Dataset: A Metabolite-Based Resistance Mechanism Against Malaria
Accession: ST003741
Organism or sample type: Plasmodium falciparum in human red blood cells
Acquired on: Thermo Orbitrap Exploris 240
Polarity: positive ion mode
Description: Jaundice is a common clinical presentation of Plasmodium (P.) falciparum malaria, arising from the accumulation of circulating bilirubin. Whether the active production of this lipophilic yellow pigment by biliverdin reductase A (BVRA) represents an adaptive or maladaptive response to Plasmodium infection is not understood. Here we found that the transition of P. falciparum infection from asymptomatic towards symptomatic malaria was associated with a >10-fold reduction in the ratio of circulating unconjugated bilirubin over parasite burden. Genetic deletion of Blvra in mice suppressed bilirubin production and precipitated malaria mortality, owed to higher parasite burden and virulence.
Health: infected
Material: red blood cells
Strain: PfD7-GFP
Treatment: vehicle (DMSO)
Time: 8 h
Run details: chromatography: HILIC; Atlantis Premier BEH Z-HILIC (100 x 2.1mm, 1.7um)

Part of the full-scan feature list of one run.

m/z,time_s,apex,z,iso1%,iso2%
837.3845,935,2.1e5,-,-,-
793.8396,935,2.0e5,-,-,-
793.4706,935,1.2e5,-,-,-
844.8289,935,1.1e5,-,-,-
892.4102,935,1.1e5,-,-,-
800.0493,936,2.9e5,-,-,-
850.4485,936,2.4e5,-,-,-
721.0959,936,2.1e5,-,-,-
896.3470,936,2.0e5,-,-,-
795.9469,936,1.9e5,-,-,-
893.5859,936,1.6e5,-,-,-
839.1079,936,1.5e5,-,-,-
837.4415,936,1.4e5,-,-,-
892.5263,936,1.4e5,-,-,-
837.3300,936,1.4e5,2,62,-
888.4663,936,1.2e5,-,-,-
798.6317,936,1.2e5,-,-,-
838.5547,936,1.1e5,-,-,-
893.5275,937,1.7e5,-,-,-
754.9985,937,1.3e5,-,-,-
714.6416,937,9.4e4,-,-,-
843.3869,938,4.5e5,-,-,-
896.5839,938,3.0e5,-,-,-
896.4663,938,1.9e5,-,-,-
799.6325,938,1.8e5,-,-,-
798.8919,938,1.7e5,-,-,-
846.6075,938,1.5e5,-,-,-
845.4391,938,1.3e5,-,-,-
760.2485,938,1.3e5,-,-,-
844.2735,938,2.8e5,-,-,-
185.9830,938,2.5e5,-,-,-
797.7892,938,2.5e5,-,-,-
813.2153,938,2.0e5,-,-,-
893.7003,938,2.0e5,-,-,-
642.3920,938,1.9e5,-,-,-
885.9928,938,9.5e4,-,-,-
298.1866,939,2.2e5,-,-,-
839.2760,939,2.0e5,-,-,-
723.4297,939,1.8e5,-,-,-
843.0532,939,1.8e5,-,-,-
839.6639,939,1.8e5,-,-,-
723.2391,939,1.5e5,-,-,-
887.8792,939,1.4e5,-,-,-
894.4669,939,9.7e4,-,-,-
813.1099,940,2.1e5,-,-,-
893.8179,940,2.1e5,-,-,-
894.2297,940,2.0e5,-,-,-
896.8198,940,1.8e5,-,-,-
795.5254,940,1.8e5,-,-,-
843.2197,940,1.8e5,-,-,-
837.2756,940,1.7e5,-,-,-
793.1544,940,1.6e5,-,-,-
844.5510,941,3.0e5,-,-,-
757.7008,941,2.8e5,-,-,-
805.6871,941,1.8e5,-,-,-
794.5781,941,1.8e5,-,-,-
798.9980,942,2.5e5,-,-,-
798.8400,942,1.7e5,-,-,-
800.4715,942,1.4e5,-,-,-
846.7736,943,3.3e5,-,-,-
850.1686,943,2.1e5,-,-,-
858.4473,943,1.4e5,-,-,-
487.2125,943,1.3e5,-,-,-
845.1104,943,1.1e5,-,-,-
896.6428,944,2.9e5,-,-,-
798.4205,944,1.9e5,-,-,-
802.1548,944,1.7e5,-,-,-
779.8820,944,1.7e5,-,-,-
794.4193,944,1.5e5,-,-,-
796.1048,945,4.5e5,-,-,-
838.3303,945,2.6e5,-,-,-
892.7015,945,2.1e5,-,-,-
844.1619,945,1.6e5,-,-,-
802.3656,945,1.5e5,-,-,-
795.2612,945,1.4e5,-,-,-
844.3286,946,5.1e5,-,-,-
799.7865,946,2.2e5,-,-,-
793.2086,946,1.9e5,-,-,-
840.0552,946,1.8e5,-,-,-
892.8182,946,1.8e5,-,-,-
797.8427,947,3.4e5,-,-,-
891.6463,947,3.3e5,-,-,-
885.5781,947,3.1e5,-,-,-
794.6818,947,3.0e5,-,-,-
793.9967,947,2.8e5,-,-,-
756.5005,947,2.6e5,-,-,-
847.0522,947,2.5e5,-,-,-
894.4074,947,2.2e5,-,-,-
779.6995,947,2.2e5,-,-,-
890.2929,947,1.7e5,-,-,-
850.5587,947,1.4e5,-,-,-
837.9418,948,3.9e5,-,-,-
794.8409,948,3.8e5,-,-,-
841.9987,948,3.7e5,-,-,-
132.1016,948,3.5e5,-,-,-
838.5528,948,2.7e5,1,74,-
885.4651,948,2.5e5,-,-,-
896.2906,948,2.3e5,-,-,-
896.8767,948,1.6e5,-,-,-
892.9967,949,4.6e5,-,-,-
721.3826,949,4.5e5,-,-,-
889.0569,949,4.1e5,1,83,-
837.9967,949,3.5e5,-,-,-
839.6652,949,2.8e5,-,-,-
503.3179,949,2.3e5,-,-,-
838.2736,949,2.3e5,3,111,-
756.4484,949,2.3e5,-,-,-
844.0544,949,2.2e5,-,-,-
839.3871,949,2.2e5,-,-,-
857.8687,949,1.7e5,-,-,-
669.0780,949,1.4e5,-,-,-
98.9548,949,1.2e5,-,-,-
721.4302,950,5.5e5,-,-,-
838.7759,950,5.3e5,-,-,-
889.8803,950,4.9e5,-,-,-
857.5681,950,4.9e5,-,-,-
846.8859,950,4.3e5,-,-,-
797.6834,950,4.0e5,1,44,-
838.1083,950,3.8e5,2,66,-
794.9454,950,3.6e5,-,-,-
841.9435,950,3.3e5,-,-,-
858.1703,950,3.0e5,-,-,-
170.1172,950,2.9e5,-,-,-
307.0827,950,2.8e5,-,-,-
794.1025,950,2.8e5,-,-,-
793.8924,950,2.8e5,-,-,-
846.0536,950,2.5e5,-,-,-
842.7768,950,2.5e5,-,-,-
93.4697,950,2.4e5,-,-,-
889.4672,950,2.3e5,-,-,-
798.6315,950,2.1e5,-,-,-
890.2341,950,2.1e5,-,-,-
850.1130,950,2.0e5,3,154,-
88.5621,950,1.9e5,-,-,-
845.6627,950,1.8e5,2,95,-
758.3002,950,1.7e5,-,-,-
793.7867,950,1.4e5,-,-,-
885.6827,950,1.3e5,-,-,-
796.7368,950,5.6e5,-,-,-
723.3349,950,4.7e5,-,-,-
796.4207,950,4.5e5,-,-,-
813.1092,950,4.4e5,-,-,-
846.9408,950,4.1e5,-,-,-
805.7930,950,4.0e5,-,-,-
896.4077,950,3.0e5,-,-,-
896.3463,950,2.9e5,-,-,-
93.4759,950,2.7e5,-,-,-
93.4821,950,2.7e5,-,-,-
794.5255,950,2.7e5,-,-,-
796.6841,950,2.6e5,-,-,-
894.2903,950,2.3e5,-,-,-
886.5856,950,2.3e5,-,-,-
891.4111,950,2.2e5,-,-,-
188.1277,950,2.1e5,-,-,-
802.5231,950,2.1e5,-,-,-
98.9613,950,2.0e5,-,-,-
836.9430,950,1.8e5,-,-,-
88.5562,950,1.8e5,-,-,-
721.5734,950,1.6e5,-,-,-
68.2406,950,1.6e5,-,-,-
93.5006,950,1.5e5,-,-,-
651.1144,950,1.3e5,-,-,-
759.3510,951,4.1e5,-,-,-
840.7217,951,4.0e5,-,-,-
896.5250,951,4.0e5,-,-,-
887.3497,951,3.5e5,-,-,-
796.5788,951,3.3e5,-,-,-
666.0695,951,3.2e5,-,-,-
798.5252,951,3.1e5,-,-,-
887.9975,951,3.0e5,-,-,-
892.2341,951,2.9e5,-,-,-
857.1667,951,2.9e5,-,-,-
884.9936,951,2.3e5,-,-,-
838.4976,951,2.1e5,-,-,-
805.7404,951,2.1e5,-,-,-
885.6317,951,2.0e5,1,85,-
882.5214,951,2.0e5,-,-,-
888.8794,951,2.0e5,-,-,-
98.9810,951,1.7e5,-,-,-
98.9744,951,1.7e5,-,-,-
888.5261,951,1.6e5,-,-,-
843.1655,951,1.5e5,-,-,-
885.9094,951,1.4e5,-,-,-
844.6073,952,5.5e5,-,-,-
839.1641,952,5.4e5,1,56,-
795.5250,952,5.0e5,-,-,-
857.2677,952,4.8e5,2,52,-
894.1712,952,3.4e5,-,-,-
888.9983,952,3.2e5,-,-,-
887.4674,952,3.1e5,-,-,-
842.8322,952,2.6e5,-,-,-
813.2672,952,2.6e5,-,-,-
885.5232,952,2.6e5,-,-,-
887.1734,952,2.5e5,-,-,-
888.7621,952,2.2e5,-,-,-
844.8296,952,2.1e5,-,-,-
836.1060,952,2.1e5,-,-,-
98.9679,952,1.8e5,-,-,-
93.4636,952,1.7e5,-,-,-
98.9875,952,1.7e5,-,-,-
